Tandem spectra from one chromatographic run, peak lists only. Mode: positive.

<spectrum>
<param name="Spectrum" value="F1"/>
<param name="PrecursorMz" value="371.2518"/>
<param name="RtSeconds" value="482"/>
<mz_array>119.0821 147.1150 159.1107 177.0518 227.1756 265.1430 268.2584 269.2617 309.2467 355.2581</mz_array>
<intensity_array>9 10 11 10 11 10 100 14 12 13</intensity_array>
</spectrum>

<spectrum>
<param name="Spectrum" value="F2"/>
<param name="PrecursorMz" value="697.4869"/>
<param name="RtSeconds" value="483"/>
<mz_array>307.2188 308.2202 411.2427 412.2455 413.2590 414.2613 415.2659</mz_array>
<intensity_array>32 8 51 15 100 34 5</intensity_array>
</spectrum>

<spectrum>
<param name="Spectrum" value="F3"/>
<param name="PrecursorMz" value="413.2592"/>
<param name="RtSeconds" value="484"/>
<mz_array>107.0836 119.0823 120.0841 135.0780 215.1748 227.1747 273.2137 395.2918 411.2448 413.2571</mz_array>
<intensity_array>8 39 7 8 6 7 15 6 61 100</intensity_array>
</spectrum>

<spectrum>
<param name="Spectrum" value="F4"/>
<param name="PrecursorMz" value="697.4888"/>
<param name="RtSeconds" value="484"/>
<mz_array>307.2182 308.2227 411.2435 412.2469 413.2583 414.2623 415.2644</mz_array>
<intensity_array>31 9 43 12 100 32 6</intensity_array>
</spectrum>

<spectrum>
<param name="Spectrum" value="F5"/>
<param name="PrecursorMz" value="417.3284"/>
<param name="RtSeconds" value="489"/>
<mz_array>119.0842 135.1146 145.0967 161.1285 187.1393 255.2065 256.2105 273.2173 274.2191 415.3157</mz_array>
<intensity_array>47 23 22 60 19 51 19 100 34 19</intensity_array>
</spectrum>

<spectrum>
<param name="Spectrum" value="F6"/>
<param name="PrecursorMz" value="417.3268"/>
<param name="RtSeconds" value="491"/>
<mz_array>119.0826 147.1160 148.1138 159.1134 161.1291 169.1176 255.2035 256.2065 273.2148 274.2170</mz_array>
<intensity_array>34 33 16 18 100 16 46 18 72 25</intensity_array>
</spectrum>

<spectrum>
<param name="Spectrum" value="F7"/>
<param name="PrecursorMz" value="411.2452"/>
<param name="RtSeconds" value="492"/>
<mz_array>107.0854 119.0904 121.0938 145.0951 155.0669 175.1459 207.1148 213.1611 357.2762 411.2432</mz_array>
<intensity_array>14 14 12 13 12 12 14 14 13 100</intensity_array>
</spectrum>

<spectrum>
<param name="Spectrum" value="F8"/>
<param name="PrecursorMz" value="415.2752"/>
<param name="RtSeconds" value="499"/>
<mz_array>119.0838 133.0986 147.1131 159.1189 161.1291 163.1054 255.2067 273.2157 413.2651 415.2779</mz_array>
<intensity_array>53 28 70 38 100 39 70 49 36 69</intensity_array>
</spectrum>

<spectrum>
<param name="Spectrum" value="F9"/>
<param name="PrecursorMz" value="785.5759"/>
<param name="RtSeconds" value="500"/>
<mz_array>155.0686 161.1283 195.1308 321.2503 339.2620 340.2673 357.2721 358.2764 359.2796 375.2843</mz_array>
<intensity_array>4 5 7 5 18 5 100 37 5 6</intensity_array>
</spectrum>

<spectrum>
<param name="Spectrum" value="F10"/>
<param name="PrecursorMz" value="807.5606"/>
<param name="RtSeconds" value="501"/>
<mz_array>357.2713 413.2606 415.2750 416.2778 417.2812 433.2846</mz_array>
<intensity_array>6 8 100 25 7 12</intensity_array>
</spectrum>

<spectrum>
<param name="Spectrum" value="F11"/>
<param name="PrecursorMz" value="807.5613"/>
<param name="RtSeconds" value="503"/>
<mz_array>357.2733 415.2756 416.2787 433.2856 434.2886</mz_array>
<intensity_array>7 100 30 13 4</intensity_array>
</spectrum>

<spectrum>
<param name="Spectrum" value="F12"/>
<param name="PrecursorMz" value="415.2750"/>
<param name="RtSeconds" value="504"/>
<mz_array>119.0840 135.1143 147.1152 159.1131 161.1290 255.2059 256.2097 273.2162 357.2724 415.2734</mz_array>
<intensity_array>16 15 19 18 64 45 18 94 30 100</intensity_array>
</spectrum>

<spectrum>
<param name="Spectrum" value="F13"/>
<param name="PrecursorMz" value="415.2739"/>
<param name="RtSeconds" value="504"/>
<mz_array>119.0823 135.1149 147.1139 161.1296 173.1292 255.2057 273.2154 274.2180 357.2708 415.2733</mz_array>
<intensity_array>12 11 18 68 14 53 65 12 26 100</intensity_array>
</spectrum>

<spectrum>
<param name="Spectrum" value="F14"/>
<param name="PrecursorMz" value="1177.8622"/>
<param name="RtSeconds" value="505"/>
<mz_array>339.2613 357.2730 358.2756 359.2779 375.2828 376.2864 785.5778 786.5816</mz_array>
<intensity_array>7 100 26 4 18 5 10 6</intensity_array>
</spectrum>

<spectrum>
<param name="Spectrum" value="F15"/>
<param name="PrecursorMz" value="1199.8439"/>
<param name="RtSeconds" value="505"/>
<mz_array>413.2597 415.2750 416.2780 417.2824 433.2841 807.5579 808.5656</mz_array>
<intensity_array>6 100 31 6 14 17 8</intensity_array>
</spectrum>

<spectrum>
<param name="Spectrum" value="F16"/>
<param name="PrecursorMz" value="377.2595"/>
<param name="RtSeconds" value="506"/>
<mz_array>121.0980 133.0983 135.1141 147.1137 149.1292 161.1287 201.1602 215.1754 357.2718 377.2590</mz_array>
<intensity_array>34 45 46 48 39 50 31 43 100 42</intensity_array>
</spectrum>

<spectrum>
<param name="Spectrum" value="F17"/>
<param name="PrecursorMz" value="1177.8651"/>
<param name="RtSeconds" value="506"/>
<mz_array>339.2620 357.2719 358.2755 359.2780 375.2822 376.2864 785.5748 786.5798</mz_array>
<intensity_array>8 100 29 4 19 5 9 6</intensity_array>
</spectrum>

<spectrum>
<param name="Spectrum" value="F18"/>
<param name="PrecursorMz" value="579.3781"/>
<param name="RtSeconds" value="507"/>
<mz_array>135.1153 145.0452 147.1140 161.1285 162.1345 255.2052 256.2072 357.2753 435.2658 436.2706</mz_array>
<intensity_array>23 13 22 34 13 100 28 16 55 20</intensity_array>
</spectrum>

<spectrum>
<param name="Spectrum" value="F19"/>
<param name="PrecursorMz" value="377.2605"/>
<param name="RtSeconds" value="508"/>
<mz_array>133.0985 135.1140 147.1143 149.1294 161.1290 175.1449 215.1752 357.2716 358.2751 377.2590</mz_array>
<intensity_array>37 50 40 45 54 48 47 100 34 55</intensity_array>
</spectrum>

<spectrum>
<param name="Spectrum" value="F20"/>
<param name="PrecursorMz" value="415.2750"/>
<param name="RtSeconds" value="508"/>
<mz_array>107.0832 119.0831 135.1167 161.1294 215.1733 255.2057 273.2157 357.2727 413.2576 415.2730</mz_array>
<intensity_array>11 13 12 51 12 31 57 12 50 100</intensity_array>
</spectrum>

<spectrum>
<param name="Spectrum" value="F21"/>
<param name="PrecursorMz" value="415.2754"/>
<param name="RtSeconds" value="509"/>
<mz_array>109.0977 119.0836 135.1141 159.1144 161.1299 255.2077 273.2171 357.2721 413.2603 415.2748</mz_array>
<intensity_array>15 20 14 15 62 30 59 20 61 100</intensity_array>
</spectrum>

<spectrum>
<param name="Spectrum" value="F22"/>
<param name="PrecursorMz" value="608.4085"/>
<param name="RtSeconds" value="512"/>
<mz_array>135.1184 174.0519 175.1483 187.1453 339.2629 357.2738 358.2767 447.2335 449.2499 450.2399</mz_array>
<intensity_array>25 26 22 22 21 100 27 29 36 27</intensity_array>
</spectrum>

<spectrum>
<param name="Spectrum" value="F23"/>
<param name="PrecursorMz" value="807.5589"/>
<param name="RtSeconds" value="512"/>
<mz_array>357.2741 377.2619 413.2595 413.3275 414.2632 415.2751 416.2784 417.2787 433.2818 434.2935</mz_array>
<intensity_array>10 6 72 6 32 100 32 5 19 4</intensity_array>
</spectrum>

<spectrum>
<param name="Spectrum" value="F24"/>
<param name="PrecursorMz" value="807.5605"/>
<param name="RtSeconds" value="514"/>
<mz_array>357.2716 377.2606 413.2588 414.2626 415.2736 416.2770 433.2809 434.2855</mz_array>
<intensity_array>5 4 49 22 100 31 10 5</intensity_array>
</spectrum>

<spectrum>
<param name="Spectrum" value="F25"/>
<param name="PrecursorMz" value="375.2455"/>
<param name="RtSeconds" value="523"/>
<mz_array>107.0841 157.1011 213.1596 215.1754 227.1763 249.1814 315.2252 317.2378 337.2499 375.2450</mz_array>
<intensity_array>18 17 21 19 17 25 24 18 20 100</intensity_array>
</spectrum>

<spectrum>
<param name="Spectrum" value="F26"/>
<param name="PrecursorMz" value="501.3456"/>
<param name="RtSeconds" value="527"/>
<mz_array>91.0532 166.0868 171.0573 181.0335 266.1480 432.0361 485.3529 499.3278 499.3749 501.3475</mz_array>
<intensity_array>15 14 14 16 17 16 17 23 15 100</intensity_array>
</spectrum>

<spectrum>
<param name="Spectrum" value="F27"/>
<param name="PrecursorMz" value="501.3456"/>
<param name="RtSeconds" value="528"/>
<mz_array>104.1058 107.0897 133.0988 165.0919 185.0900 257.7422 406.2630 499.3045 499.3374 501.3508</mz_array>
<intensity_array>63 23 26 21 21 20 20 20 24 100</intensity_array>
</spectrum>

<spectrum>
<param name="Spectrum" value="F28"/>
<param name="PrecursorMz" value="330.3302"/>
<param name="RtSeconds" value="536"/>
<mz_array>121.0980 135.1151 157.1017 187.1413 229.1100 247.0428 311.0799 312.3213 328.1825 330.3291</mz_array>
<intensity_array>12 15 13 12 13 11 11 20 17 100</intensity_array>
</spectrum>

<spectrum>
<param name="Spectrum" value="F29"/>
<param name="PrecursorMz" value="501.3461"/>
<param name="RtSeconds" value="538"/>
<mz_array>121.1052 137.1314 149.0630 166.0686 209.1278 215.1758 281.2336 351.0376 499.3475 501.3464</mz_array>
<intensity_array>11 11 11 11 11 13 11 11 17 100</intensity_array>
</spectrum>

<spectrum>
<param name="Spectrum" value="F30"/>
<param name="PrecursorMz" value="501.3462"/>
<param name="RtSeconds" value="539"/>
<mz_array>99.0395 104.1066 105.0678 107.0794 187.1474 343.2721 450.0566 499.3374 499.3688 501.3470</mz_array>
<intensity_array>10 9 9 9 13 9 9 12 14 100</intensity_array>
</spectrum>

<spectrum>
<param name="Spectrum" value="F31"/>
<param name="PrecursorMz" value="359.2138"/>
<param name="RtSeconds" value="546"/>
<mz_array>95.0800 121.0613 149.1280 161.0913 180.0907 189.1678 271.1591 275.2066 335.2105 359.2139</mz_array>
<intensity_array>12 13 12 12 12 15 12 12 15 100</intensity_array>
</spectrum>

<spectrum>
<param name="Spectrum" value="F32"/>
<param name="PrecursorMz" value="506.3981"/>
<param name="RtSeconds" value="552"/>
<mz_array>104.1051 114.9978 132.1005 197.0927 287.2294 367.2963 469.2673 495.1800 503.3587 506.3967</mz_array>
<intensity_array>52 6 31 12 6 7 8 13 6 100</intensity_array>
</spectrum>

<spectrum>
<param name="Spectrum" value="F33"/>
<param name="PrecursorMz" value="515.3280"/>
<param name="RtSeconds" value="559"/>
<mz_array>128.0598 193.0698 245.0451 279.2309 335.1812 357.1989 364.0652 497.3179 513.3510 515.3276</mz_array>
<intensity_array>14 14 14 15 15 24 17 38 22 100</intensity_array>
</spectrum>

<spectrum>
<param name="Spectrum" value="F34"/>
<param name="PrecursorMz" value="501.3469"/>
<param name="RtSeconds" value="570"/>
<mz_array>146.9737 187.9339 295.1286 310.1594 330.0514 379.9400 399.2020 441.2771 499.3692 501.3500</mz_array>
<intensity_array>10 10 11 15 9 11 10 11 36 100</intensity_array>
</spectrum>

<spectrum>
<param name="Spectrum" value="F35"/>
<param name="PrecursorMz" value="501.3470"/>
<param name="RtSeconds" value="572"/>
<mz_array>164.1483 165.0944 180.1041 203.0731 282.2352 469.3492 472.1654 473.3064 499.3655 501.3501</mz_array>
<intensity_array>7 8 6 10 6 8 7 7 24 100</intensity_array>
</spectrum>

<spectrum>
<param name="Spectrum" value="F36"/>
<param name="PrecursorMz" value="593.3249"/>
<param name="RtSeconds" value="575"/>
<mz_array>180.0999 181.1075 293.2108 299.1362 301.1500 302.1541 303.1589 305.1721 325.2079 466.2158</mz_array>
<intensity_array>50 7 11 19 100 23 11 9 6 7</intensity_array>
</spectrum>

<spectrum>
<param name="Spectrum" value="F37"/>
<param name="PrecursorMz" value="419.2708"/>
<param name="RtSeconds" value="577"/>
<mz_array>137.0588 146.9776 147.1131 163.0733 177.0900 191.1045 221.0498 244.0882 321.1422 419.2694</mz_array>
<intensity_array>36 16 22 17 36 16 16 17 18 100</intensity_array>
</spectrum>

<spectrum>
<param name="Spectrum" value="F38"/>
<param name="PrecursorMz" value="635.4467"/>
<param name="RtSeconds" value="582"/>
<mz_array>261.0925 319.1889 321.2348 322.2362 335.2511 337.2000 338.2019 355.2110 365.1320 374.2288</mz_array>
<intensity_array>19 22 51 35 61 97 23 100 20 19</intensity_array>
</spectrum>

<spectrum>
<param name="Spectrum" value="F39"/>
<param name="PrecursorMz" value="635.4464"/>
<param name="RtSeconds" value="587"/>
<mz_array>317.2039 319.1920 321.2339 327.2287 335.2516 337.1989 339.1840 355.2079 363.2104 365.1279</mz_array>
<intensity_array>20 23 42 27 42 66 28 100 21 26</intensity_array>
</spectrum>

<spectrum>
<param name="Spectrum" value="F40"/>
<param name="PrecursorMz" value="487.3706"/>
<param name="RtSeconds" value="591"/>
<mz_array>147.1089 171.1224 177.1595 201.1684 214.0116 231.1365 351.1453 387.2751 402.9046 487.3729</mz_array>
<intensity_array>15 13 17 12 14 16 13 15 14 100</intensity_array>
</spectrum>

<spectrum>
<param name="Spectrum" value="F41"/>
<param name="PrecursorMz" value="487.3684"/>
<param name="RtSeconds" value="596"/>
<mz_array>173.0770 198.0652 211.1685 297.1799 337.1422 355.1210 471.3582 485.2722 485.3382 487.3705</mz_array>
<intensity_array>13 9 9 13 9 11 9 10 11 100</intensity_array>
</spectrum>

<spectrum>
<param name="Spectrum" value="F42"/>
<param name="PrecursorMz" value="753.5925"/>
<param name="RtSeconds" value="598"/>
<mz_array>149.1295 163.1460 195.1351 209.1506 249.1805 263.1959 323.2670 341.2798 359.2894 360.2925</mz_array>
<intensity_array>12 11 10 10 16 11 12 20 100 24</intensity_array>
</spectrum>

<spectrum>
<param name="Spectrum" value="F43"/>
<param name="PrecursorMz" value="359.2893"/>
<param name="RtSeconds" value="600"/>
<mz_array>95.0847 107.0835 109.0995 121.0988 133.0984 135.1149 149.1300 163.1454 195.1345 359.2875</mz_array>
<intensity_array>33 49 48 69 35 88 100 49 32 31</intensity_array>
</spectrum>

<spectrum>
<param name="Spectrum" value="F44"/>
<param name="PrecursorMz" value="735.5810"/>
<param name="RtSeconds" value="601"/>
<mz_array>151.1092 163.1439 164.1506 177.1623 195.1331 249.1833 323.2719 359.1261 359.2905 360.2935</mz_array>
<intensity_array>19 23 16 19 19 18 37 19 100 35</intensity_array>
</spectrum>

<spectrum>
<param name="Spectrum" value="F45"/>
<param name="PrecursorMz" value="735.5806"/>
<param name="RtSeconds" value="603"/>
<mz_array>135.1159 149.1329 163.1482 195.1315 209.1522 263.1945 301.1367 341.2777 359.2895 360.2958</mz_array>
<intensity_array>24 27 37 22 23 16 27 40 100 30</intensity_array>
</spectrum>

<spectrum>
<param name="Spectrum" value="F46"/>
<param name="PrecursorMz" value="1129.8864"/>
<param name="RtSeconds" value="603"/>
<mz_array>151.1106 177.1590 195.1330 205.1875 249.1795 323.2686 341.2806 342.2833 359.2894 360.2916</mz_array>
<intensity_array>6 5 6 5 7 10 16 5 100 20</intensity_array>
</spectrum>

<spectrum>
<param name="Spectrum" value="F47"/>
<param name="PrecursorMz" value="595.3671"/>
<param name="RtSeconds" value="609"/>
<mz_array>149.0267 180.0988 301.1370 302.1345 319.2183 320.2217 321.2288 345.1909 470.2558 595.3693</mz_array>
<intensity_array>17 18 49 16 100 25 12 11 13 86</intensity_array>
</spectrum>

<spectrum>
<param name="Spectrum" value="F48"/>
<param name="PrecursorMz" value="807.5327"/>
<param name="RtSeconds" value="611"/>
<mz_array>155.0680 186.0155 297.2401 301.1287 309.2711 310.2781 328.2888 359.2840 480.5870 807.5335</mz_array>
<intensity_array>6 4 4 5 10 14 5 4 4 100</intensity_array>
</spectrum>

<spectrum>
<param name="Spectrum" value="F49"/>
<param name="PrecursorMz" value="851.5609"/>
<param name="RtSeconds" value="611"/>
<mz_array>133.0886 173.0830 177.1105 209.1689 310.2748 383.1909 485.2110 573.2929 693.3644 851.5547</mz_array>
<intensity_array>6 5 5 6 17 6 6 6 6 100</intensity_array>
</spectrum>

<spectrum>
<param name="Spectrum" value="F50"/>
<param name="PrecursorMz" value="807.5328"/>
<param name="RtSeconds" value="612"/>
<mz_array>107.0857 133.0860 309.2733 310.2696 357.0227 452.2102 471.3385 693.3912 788.4764 807.5347</mz_array>
<intensity_array>5 5 7 15 5 7 6 5 5 100</intensity_array>
</spectrum>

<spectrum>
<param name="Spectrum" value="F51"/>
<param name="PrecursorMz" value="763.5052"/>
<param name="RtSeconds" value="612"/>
<mz_array>155.0686 309.2740 311.2788 319.2231 357.2769 389.2610 391.2419 392.2473 761.4266 763.5050</mz_array>
<intensity_array>7 15 6 5 7 5 5 5 5 100</intensity_array>
</spectrum>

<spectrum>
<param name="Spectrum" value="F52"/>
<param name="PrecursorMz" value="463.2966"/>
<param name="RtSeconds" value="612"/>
<mz_array>107.0939 123.1157 149.0962 165.0911 213.1664 293.2097 385.2789 397.2336 439.2639 463.2953</mz_array>
<intensity_array>8 9 56 11 8 11 11 11 11 100</intensity_array>
</spectrum>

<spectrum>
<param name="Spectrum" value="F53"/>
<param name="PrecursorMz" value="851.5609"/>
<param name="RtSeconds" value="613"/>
<mz_array>102.0572 173.0991 209.1514 239.9565 284.8695 396.7560 451.2196 519.1682 527.3801 851.5611</mz_array>
<intensity_array>7 7 7 7 7 7 11 10 7 100</intensity_array>
</spectrum>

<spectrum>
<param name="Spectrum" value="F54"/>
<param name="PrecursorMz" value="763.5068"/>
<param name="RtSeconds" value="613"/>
<mz_array>141.0560 180.1034 273.1167 309.2747 362.2017 469.3922 471.3405 487.3677 507.9517 763.5047</mz_array>
<intensity_array>5 4 4 7 4 5 4 6 4 100</intensity_array>
</spectrum>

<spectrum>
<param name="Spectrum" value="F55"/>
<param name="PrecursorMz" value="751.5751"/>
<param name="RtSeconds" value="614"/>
<mz_array>135.1128 163.1449 221.1524 263.1934 339.2655 357.2729 358.2776 359.2866 375.2856 376.2837</mz_array>
<intensity_array>13 9 9 9 25 100 26 27 33 9</intensity_array>
</spectrum>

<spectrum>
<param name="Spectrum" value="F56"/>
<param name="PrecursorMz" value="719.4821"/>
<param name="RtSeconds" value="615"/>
<mz_array>122.0389 163.8252 310.2770 345.2424 351.2454 352.2355 376.2189 383.1442 391.2401 719.4807</mz_array>
<intensity_array>6 5 9 8 9 5 5 6 10 100</intensity_array>
</spectrum>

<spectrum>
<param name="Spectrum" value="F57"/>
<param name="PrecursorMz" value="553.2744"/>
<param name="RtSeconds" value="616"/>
<mz_array>375.2283 377.2104 413.2008 431.2521 509.2426 510.2556 524.2324 525.2862 551.3483 553.2745</mz_array>
<intensity_array>9 8 9 12 11 11 9 11 43 100</intensity_array>
</spectrum>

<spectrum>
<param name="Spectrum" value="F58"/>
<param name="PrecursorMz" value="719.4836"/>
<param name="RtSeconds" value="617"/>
<mz_array>109.0986 243.2101 309.2778 310.2772 331.2193 345.2247 355.2049 358.2255 391.2357 719.4825</mz_array>
<intensity_array>7 8 12 7 7 12 7 8 7 100</intensity_array>
</spectrum>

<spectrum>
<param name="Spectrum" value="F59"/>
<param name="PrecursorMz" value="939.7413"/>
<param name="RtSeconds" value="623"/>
<mz_array>339.2162 340.2181 357.2257 358.2299 375.2365 376.2380 639.4800 640.4820 641.4837</mz_array>
<intensity_array>23 6 49 10 17 4 100 44 11</intensity_array>
</spectrum>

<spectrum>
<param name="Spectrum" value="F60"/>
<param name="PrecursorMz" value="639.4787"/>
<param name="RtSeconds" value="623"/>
<mz_array>321.2035 323.2507 337.2669 338.2719 339.2162 343.2158 357.2270 358.2276 375.2361 639.4777</mz_array>
<intensity_array>19 28 51 19 84 11 100 20 34 25</intensity_array>
</spectrum>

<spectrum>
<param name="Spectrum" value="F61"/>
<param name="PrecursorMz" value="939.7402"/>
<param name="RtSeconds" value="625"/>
<mz_array>339.2154 357.2271 358.2302 375.2371 376.2386 639.4797 640.4823 641.4849</mz_array>
<intensity_array>25 48 13 20 5 100 46 12</intensity_array>
</spectrum>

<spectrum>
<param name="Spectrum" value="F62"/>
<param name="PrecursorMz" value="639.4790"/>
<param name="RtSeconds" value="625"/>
<mz_array>321.2054 323.2516 327.2319 337.2659 339.2161 340.2170 357.2272 358.2309 375.2371 639.4780</mz_array>
<intensity_array>21 13 9 44 80 26 100 23 32 21</intensity_array>
</spectrum>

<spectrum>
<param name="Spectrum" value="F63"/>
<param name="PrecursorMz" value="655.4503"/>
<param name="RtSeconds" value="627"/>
<mz_array>299.1104 323.2520 336.1708 337.1772 338.1794 339.1798 354.1831 355.1876 356.1903 359.2512</mz_array>
<intensity_array>10 11 27 65 17 11 12 92 22 100</intensity_array>
</spectrum>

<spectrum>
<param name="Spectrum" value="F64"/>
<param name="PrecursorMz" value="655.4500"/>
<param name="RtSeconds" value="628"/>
<mz_array>321.2358 323.2536 336.1716 337.1768 338.1830 339.1779 354.1810 355.1880 356.1878 359.2510</mz_array>
<intensity_array>10 13 21 68 23 14 10 70 17 100</intensity_array>
</spectrum>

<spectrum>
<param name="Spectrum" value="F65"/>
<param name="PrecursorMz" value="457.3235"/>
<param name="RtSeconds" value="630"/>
<mz_array>109.0999 137.0938 149.0959 165.0890 166.0918 175.1084 339.2164 457.3190</mz_array>
<intensity_array>8 11 6 100 10 5 6 11</intensity_array>
</spectrum>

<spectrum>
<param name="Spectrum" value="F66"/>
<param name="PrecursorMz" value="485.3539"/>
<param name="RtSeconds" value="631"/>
<mz_array>188.0691 245.1088 321.2141 321.2723 322.2758 340.2146 357.2154 358.2237 419.1699 485.3554</mz_array>
<intensity_array>7 8 7 33 25 7 7 8 7 100</intensity_array>
</spectrum>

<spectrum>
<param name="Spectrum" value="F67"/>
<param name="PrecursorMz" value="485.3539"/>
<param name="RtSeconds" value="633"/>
<mz_array>149.0928 187.0663 187.1462 191.2188 321.1984 321.2713 322.2755 339.2177 396.2580 485.3542</mz_array>
<intensity_array>4 4 4 3 4 32 10 7 3 100</intensity_array>
</spectrum>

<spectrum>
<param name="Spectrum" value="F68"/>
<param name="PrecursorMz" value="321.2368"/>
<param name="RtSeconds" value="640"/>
<mz_array>91.0517 95.0860 109.0970 113.0585 114.0606 158.0958 173.1296 201.1597 305.2447 321.2357</mz_array>
<intensity_array>25 22 28 45 19 19 33 32 34 100</intensity_array>
</spectrum>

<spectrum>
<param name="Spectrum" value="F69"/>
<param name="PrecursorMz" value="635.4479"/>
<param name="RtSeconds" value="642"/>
<mz_array>299.2546 321.2351 322.2397 327.2263 328.2302 337.2020 355.2119 356.2139 373.2215 635.4461</mz_array>
<intensity_array>15 68 28 24 17 44 100 26 56 29</intensity_array>
</spectrum>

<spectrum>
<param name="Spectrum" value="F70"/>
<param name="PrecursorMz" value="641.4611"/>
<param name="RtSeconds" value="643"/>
<mz_array>263.2350 281.2419 299.2558 300.2627 321.2389 327.2226 341.2056 343.2178 343.2637 344.2212</mz_array>
<intensity_array>6 7 18 6 9 16 12 100 6 29</intensity_array>
</spectrum>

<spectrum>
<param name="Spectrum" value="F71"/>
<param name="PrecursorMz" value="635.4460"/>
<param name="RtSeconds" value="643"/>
<mz_array>321.2366 327.2247 328.2302 337.2027 337.2682 338.2025 355.2110 373.2211 374.2313 635.4504</mz_array>
<intensity_array>83 25 23 65 22 23 100 58 21 44</intensity_array>
</spectrum>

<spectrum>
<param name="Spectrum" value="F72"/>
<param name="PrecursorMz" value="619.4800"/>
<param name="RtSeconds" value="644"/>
<mz_array>321.2355 322.2397</mz_array>
<intensity_array>100 22</intensity_array>
</spectrum>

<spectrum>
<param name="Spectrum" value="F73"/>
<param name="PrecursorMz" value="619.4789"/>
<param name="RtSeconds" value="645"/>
<mz_array>321.2363 322.2389</mz_array>
<intensity_array>100 22</intensity_array>
</spectrum>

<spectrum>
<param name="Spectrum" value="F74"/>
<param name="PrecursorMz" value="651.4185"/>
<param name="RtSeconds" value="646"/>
<mz_array>321.2315 351.1770 351.2639 353.1772 370.1802 371.1814 372.1881 373.1786 373.2079 374.1849</mz_array>
<intensity_array>30 21 24 27 19 100 24 32 16 17</intensity_array>
</spectrum>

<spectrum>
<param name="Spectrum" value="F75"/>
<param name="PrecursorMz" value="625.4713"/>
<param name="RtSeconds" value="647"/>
<mz_array>321.2359 322.2423 325.2133 327.2257 328.2293 622.0219 623.0250</mz_array>
<intensity_array>25 6 6 100 31 17 7</intensity_array>
</spectrum>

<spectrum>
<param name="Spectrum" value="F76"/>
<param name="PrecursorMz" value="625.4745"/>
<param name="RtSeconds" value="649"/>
<mz_array>321.2349 322.2450 323.2405 325.2029 327.2246 328.2282 477.9832 540.0049 622.0224 623.0219</mz_array>
<intensity_array>20 11 6 6 100 29 6 7 23 14</intensity_array>
</spectrum>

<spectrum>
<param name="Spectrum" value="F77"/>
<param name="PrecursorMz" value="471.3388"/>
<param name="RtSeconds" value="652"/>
<mz_array>168.1146 177.1212 218.9723 294.9042 321.2726 332.1733 343.2103 355.2033 416.2283 471.3377</mz_array>
<intensity_array>7 10 8 8 20 8 9 10 7 100</intensity_array>
</spectrum>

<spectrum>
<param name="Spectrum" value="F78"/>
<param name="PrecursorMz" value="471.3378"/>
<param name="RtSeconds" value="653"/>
<mz_array>95.0821 111.0821 121.0987 198.1270 273.1204 279.0588 289.2108 321.2773 469.8065 471.3394</mz_array>
<intensity_array>6 6 6 7 6 6 6 22 5 100</intensity_array>
</spectrum>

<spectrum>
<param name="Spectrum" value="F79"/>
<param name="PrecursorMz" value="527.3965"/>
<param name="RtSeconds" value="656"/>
<mz_array>98.9732 167.1006 189.1195 198.1265 289.2277 321.2657 335.2159 358.2579 358.7622 525.2933</mz_array>
<intensity_array>16 14 44 80 14 17 16 100 22 16</intensity_array>
</spectrum>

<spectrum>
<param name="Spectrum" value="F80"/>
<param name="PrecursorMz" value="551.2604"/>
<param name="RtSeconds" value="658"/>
<mz_array>249.1025 377.2246 449.2404 451.2395 495.2799 507.2290 523.2661 524.2493 545.3436 551.2582</mz_array>
<intensity_array>20 28 22 21 16 19 51 17 17 100</intensity_array>
</spectrum>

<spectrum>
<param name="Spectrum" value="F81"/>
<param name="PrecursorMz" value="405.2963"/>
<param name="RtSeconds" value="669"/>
<mz_array>123.0792 145.0962 151.0735 152.0753 177.0878 191.1055 205.1192 256.7169 387.2798 403.2212</mz_array>
<intensity_array>8 6 100 15 9 12 8 5 6 6</intensity_array>
</spectrum>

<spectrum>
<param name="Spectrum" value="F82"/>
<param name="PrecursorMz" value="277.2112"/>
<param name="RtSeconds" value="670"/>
<mz_array>95.0843 119.0905 138.0999 149.0212 150.0265 151.8165 156.8829 215.8804 259.2068 275.2069</mz_array>
<intensity_array>16 13 10 100 12 12 14 12 10 11</intensity_array>
</spectrum>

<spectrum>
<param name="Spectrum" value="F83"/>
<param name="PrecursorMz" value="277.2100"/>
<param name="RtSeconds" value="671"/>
<mz_array>99.9921 117.9940 121.0313 145.0959 149.0217 150.0238 151.1143 170.9592 184.0016 188.8132</mz_array>
<intensity_array>13 10 15 9 100 17 10 10 9 11</intensity_array>
</spectrum>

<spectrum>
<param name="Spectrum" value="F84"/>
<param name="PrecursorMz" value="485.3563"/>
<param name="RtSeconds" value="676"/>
<mz_array>131.0832 163.1470 168.0969 169.0156 187.0375 198.0855 199.0434 232.8700 372.9844 485.3550</mz_array>
<intensity_array>14 14 12 15 12 14 21 14 12 100</intensity_array>
</spectrum>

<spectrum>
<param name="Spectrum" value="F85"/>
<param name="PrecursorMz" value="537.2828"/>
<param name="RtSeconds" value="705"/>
<mz_array>129.9708 149.0911 266.0949 436.2502 437.3322 508.2439 509.2829 510.2919 511.2848 537.2827</mz_array>
<intensity_array>11 11 11 14 12 13 43 14 14 100</intensity_array>
</spectrum>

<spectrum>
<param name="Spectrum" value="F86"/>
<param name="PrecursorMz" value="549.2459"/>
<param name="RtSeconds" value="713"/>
<mz_array>283.9058 337.7467 346.0087 422.1229 436.1226 465.3557 521.2499 523.2585 533.4764 549.2452</mz_array>
<intensity_array>18 15 15 15 15 16 21 18 15 100</intensity_array>
</spectrum>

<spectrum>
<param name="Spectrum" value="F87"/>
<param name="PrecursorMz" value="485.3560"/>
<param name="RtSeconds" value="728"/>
<mz_array>145.1035 154.1351 169.0546 176.9843 245.0031 248.1744 250.1542 257.2461 432.1960 485.3531</mz_array>
<intensity_array>11 11 11 11 11 11 10 11 11 100</intensity_array>
</spectrum>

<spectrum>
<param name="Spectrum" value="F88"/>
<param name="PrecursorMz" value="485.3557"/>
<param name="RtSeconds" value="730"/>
<mz_array>139.0760 167.0087 185.0091 189.0158 216.0094 225.1787 231.0826 327.2285 348.1304 485.3515</mz_array>
<intensity_array>11 12 15 10 11 11 12 10 11 100</intensity_array>
</spectrum>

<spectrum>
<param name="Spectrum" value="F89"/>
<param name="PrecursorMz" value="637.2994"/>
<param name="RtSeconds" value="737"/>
<mz_array>325.2050 327.2288 335.2532 337.0244 393.0820 469.1063 525.1769 526.1780 581.2330 582.2361</mz_array>
<intensity_array>33 66 100 37 26 24 31 24 63 18</intensity_array>
</spectrum>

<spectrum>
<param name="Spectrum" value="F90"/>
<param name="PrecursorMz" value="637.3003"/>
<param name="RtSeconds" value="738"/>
<mz_array>327.2289 328.2246 335.2518 336.2535 337.0220 393.0862 525.1722 581.2388 582.2441 583.2453</mz_array>
<intensity_array>100 25 92 40 25 36 53 65 35 19</intensity_array>
</spectrum>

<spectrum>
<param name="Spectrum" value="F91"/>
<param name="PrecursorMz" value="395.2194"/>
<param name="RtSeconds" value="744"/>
<mz_array>116.9771 158.9921 170.9948 173.0072 174.9883 184.9841 185.0101 189.0042 191.0006 198.9996</mz_array>
<intensity_array>41 82 100 57 98 59 54 55 53 45</intensity_array>
</spectrum>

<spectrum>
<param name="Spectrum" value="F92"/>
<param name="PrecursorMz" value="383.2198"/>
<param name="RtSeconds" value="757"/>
<mz_array>100.0756 114.0874 135.1157 149.1276 177.1673 223.2119 261.1830 338.3474 353.1710 383.2188</mz_array>
<intensity_array>28 22 35 21 16 15 15 32 24 100</intensity_array>
</spectrum>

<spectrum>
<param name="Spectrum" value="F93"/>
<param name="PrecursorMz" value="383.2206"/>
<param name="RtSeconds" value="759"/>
<mz_array>95.0827 114.0939 139.1120 251.2311 261.2473 321.3150 322.3228 338.3392 339.3455 383.2198</mz_array>
<intensity_array>16 21 11 15 14 27 10 24 15 100</intensity_array>
</spectrum>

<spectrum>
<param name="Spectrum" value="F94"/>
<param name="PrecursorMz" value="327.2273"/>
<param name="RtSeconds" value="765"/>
<mz_array>60.0587 115.9642 215.8886 217.8873 230.8690 233.9215 244.8907 251.9151 325.2137 327.2255</mz_array>
<intensity_array>10 8 13 11 9 12 8 9 16 100</intensity_array>
</spectrum>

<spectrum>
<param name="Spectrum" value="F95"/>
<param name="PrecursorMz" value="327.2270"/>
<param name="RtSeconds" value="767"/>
<mz_array>115.9636 187.1136 210.8757 217.8825 230.8692 235.8979 243.8836 263.8862 325.2190 327.2289</mz_array>
<intensity_array>13 11 15 11 18 14 16 11 23 100</intensity_array>
</spectrum>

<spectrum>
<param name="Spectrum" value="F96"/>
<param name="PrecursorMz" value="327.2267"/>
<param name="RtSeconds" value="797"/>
<mz_array>94.0621 116.9688 131.0906 192.8810 210.8784 261.8951 285.2702 303.2939 325.2059 327.2277</mz_array>
<intensity_array>13 17 15 14 15 14 38 15 14 100</intensity_array>
</spectrum>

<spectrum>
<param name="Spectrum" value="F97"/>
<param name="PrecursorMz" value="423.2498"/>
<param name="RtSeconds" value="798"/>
<mz_array>116.9816 143.0003 158.9943 173.0077 174.9894 185.0124 189.0023 199.0274 341.1971 359.2117</mz_array>
<intensity_array>51 49 55 99 72 75 100 67 99 55</intensity_array>
</spectrum>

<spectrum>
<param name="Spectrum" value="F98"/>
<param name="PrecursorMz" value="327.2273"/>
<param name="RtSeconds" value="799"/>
<mz_array>215.8886 222.8636 235.8919 236.8891 261.8911 284.2974 285.2771 325.2075 325.2726 327.2284</mz_array>
<intensity_array>14 12 15 12 12 15 15 13 11 100</intensity_array>
</spectrum>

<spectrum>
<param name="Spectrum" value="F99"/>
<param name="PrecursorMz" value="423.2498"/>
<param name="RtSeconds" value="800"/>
<mz_array>116.9722 158.9941 170.9942 173.0066 174.9870 187.0050 189.0033 199.0282 341.1970 359.2139</mz_array>
<intensity_array>60 83 81 56 73 50 100 51 57 58</intensity_array>
</spectrum>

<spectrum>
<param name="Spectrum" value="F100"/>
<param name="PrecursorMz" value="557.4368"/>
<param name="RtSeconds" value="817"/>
<mz_array>101.0685 219.2093 240.1496 288.2099 319.1537 341.0949 375.2586 505.0620 553.2764 557.4374</mz_array>
<intensity_array>7 7 7 7 6 7 7 7 7 100</intensity_array>
</spectrum>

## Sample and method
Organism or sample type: Homo sapiens
Acquired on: maXis
Study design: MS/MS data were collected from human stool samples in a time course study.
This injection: method: maXis instrument, MS/MS; material: stool
Study: Human Stool Study from Human Stool
